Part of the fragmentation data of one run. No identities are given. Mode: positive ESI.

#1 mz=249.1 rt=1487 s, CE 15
(52.6,61), (54.4,68), (60.2,51), (76.4,100), (91.3,46), (94.7,92), (96.0,52), (107.3,78), (129.1,57), (130.6,55), (131.3,87), (144.2,51), (156.9,70), (200.2,53), (204.7,47), (207.2,49), (220.4,51), (249.1,55)

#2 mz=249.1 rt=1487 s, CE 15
(51.0,12), (53.4,21), (114.9,100), (138.9,24), (151.0,11), (154.3,22), (167.6,13), (170.7,10), (179.1,8), (189.5,8), (193.7,11), (224.1,10), (249.1,11), (249.2,13)

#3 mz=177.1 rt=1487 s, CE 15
(52.3,41), (55.6,43), (57.5,43), (58.7,42), (67.2,57), (75.4,91), (79.0,96), (91.7,52), (91.9,48), (117.8,51), (121.9,56), (135.0,76), (136.9,41), (137.7,45), (141.2,44), (167.2,100), (169.9,55), (170.1,64)

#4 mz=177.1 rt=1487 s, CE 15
(62.0,22), (65.0,18), (79.0,87), (101.0,15), (102.3,18), (103.0,17), (109.0,38), (111.0,14), (113.0,31), (115.0,25), (117.0,100), (117.0,30), (118.0,17), (131.0,25), (135.0,39), (141.0,39), (142.0,36), (159.0,86)

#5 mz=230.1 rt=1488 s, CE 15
(52.4,74), (55.8,91), (56.5,68), (58.4,74), (61.6,80), (62.4,80), (66.0,86), (74.3,65), (76.3,67), (76.7,88), (78.3,78), (85.3,70), (86.4,86), (89.5,100), (91.4,68), (101.2,66), (119.4,68), (170.9,72)

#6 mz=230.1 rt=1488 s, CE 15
(63.9,25), (78.6,19), (78.6,85), (79.0,42), (79.9,26), (81.4,11), (84.0,15), (99.4,11), (100.3,19), (106.3,11), (127.0,11), (134.3,18), (149.0,12), (159.0,41), (161.0,13), (184.1,21), (188.1,16), (191.4,100)

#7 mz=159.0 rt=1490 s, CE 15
(55.3,68), (55.9,76), (65.4,60), (66.8,58), (67.4,59), (72.3,100), (80.0,69), (86.0,57), (96.4,60), (105.0,66), (107.7,56), (112.8,66), (117.9,83), (124.2,61), (134.5,80), (137.9,93), (146.2,87), (159.0,61)

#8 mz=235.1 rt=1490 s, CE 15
(113.1,24), (123.0,43), (135.0,32), (138.9,96), (139.9,24), (148.1,59), (152.1,52), (156.0,28), (164.3,25), (184.0,28), (191.0,47), (195.5,27), (219.4,51), (235.1,100)

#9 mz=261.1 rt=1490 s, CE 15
(53.7,22), (59.9,37), (60.3,57), (60.6,100), (91.0,17), (95.1,20), (114.1,23), (123.0,72), (148.1,30), (163.0,35), (167.0,30), (184.0,17), (191.0,24), (199.0,27), (219.0,50), (219.0,84), (219.0,46), (227.1,21)

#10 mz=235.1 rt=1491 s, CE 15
(104.9,43), (125.3,100), (135.0,32), (138.1,36), (139.0,40), (140.9,48), (158.3,40), (165.0,60), (191.0,55), (195.2,38), (200.2,38)

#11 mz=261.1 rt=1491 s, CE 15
(119.1,55), (123.0,55), (129.0,95), (131.0,43), (135.0,52), (138.9,48), (160.0,90), (163.0,82), (163.0,25), (170.0,92), (182.1,48), (201.0,40), (219.0,73), (219.0,48), (242.7,73), (251.3,100)

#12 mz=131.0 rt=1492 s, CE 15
(50.0,37), (51.1,39), (53.4,38), (54.0,38), (56.1,60), (61.3,47), (65.3,38), (68.2,100), (77.7,38), (79.5,51), (96.8,53), (100.1,36), (105.1,62), (111.7,53), (113.1,49), (115.5,40), (120.4,75), (123.0,72)

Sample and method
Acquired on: Waters SYNAPT G2-S
